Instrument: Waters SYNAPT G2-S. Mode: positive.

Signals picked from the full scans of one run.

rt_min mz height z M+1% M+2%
13.94 291.863 3.7e2 - - -
13.94 287.914 3.0e2 - - -
13.94 115.940 2.9e2 - - -
13.94 297.874 2.4e2 - - -
13.94 225.903 1.9e2 - - -
13.94 312.842 1.9e2 - - -
13.94 177.923 1.7e2 - - -
14.02 193.916 1.2e3 - - -
14.02 211.927 3.4e2 - - -
14.02 228.890 2.5e2 - - -
14.02 178.909 2.3e2 - - -
14.02 190.953 2.2e2 - - -
14.02 207.933 2.2e2 - - -
14.02 252.828 1.6e2 - - -
14.07 213.923 9.7e2 - - -
14.07 411.749 3.4e2 - - -
14.07 138.960 3.0e2 - - -
14.07 335.858 2.6e2 - - -
14.07 247.881 2.5e2 - - -
14.07 308.869 2.2e2 - - -
14.07 408.854 2.2e2 - - -
14.07 202.891 2.0e2 - - -
14.07 394.855 1.8e2 - - -
14.07 336.861 1.3e2 - - -
14.15 133.912 5.4e2 - - -
14.15 248.959 2.3e2 - - -
14.15 341.029 2.3e2 - - -
14.15 149.961 2.2e2 - - -
14.15 274.890 2.0e2 - - -
14.15 158.004 1.8e2 - - -
14.15 324.831 1.6e2 - - -
14.21 179.989 1.8e2 - - -
14.26 261.918 2.2e2 - - -
14.26 363.861 2.2e2 - - -
14.26 305.927 1.7e2 - - -
14.26 470.796 1.7e2 - - -
14.34 325.055 4.4e2 - - -
14.34 280.096 2.4e2 - - -
14.34 194.951 1.9e2 - - -
14.34 310.938 1.8e2 - - -
14.34 386.834 1.5e2 - - -
14.40 132.953 2.0e2 - - -
14.40 359.834 2.0e2 - - -
14.40 289.904 1.3e2 - - -
14.40 256.881 1.2e2 - - -
14.48 309.176 2.5e2 - - -
14.48 261.131 1.7e2 - - -
14.48 157.966 1.7e2 - - -
14.53 365.829 1.2e2 - - -
14.67 288.919 4.6e2 - - -
14.67 136.922 2.7e2 - - -
14.67 161.095 2.5e2 - - -
14.67 248.905 2.2e2 - - -
14.67 369.834 2.1e2 - - -
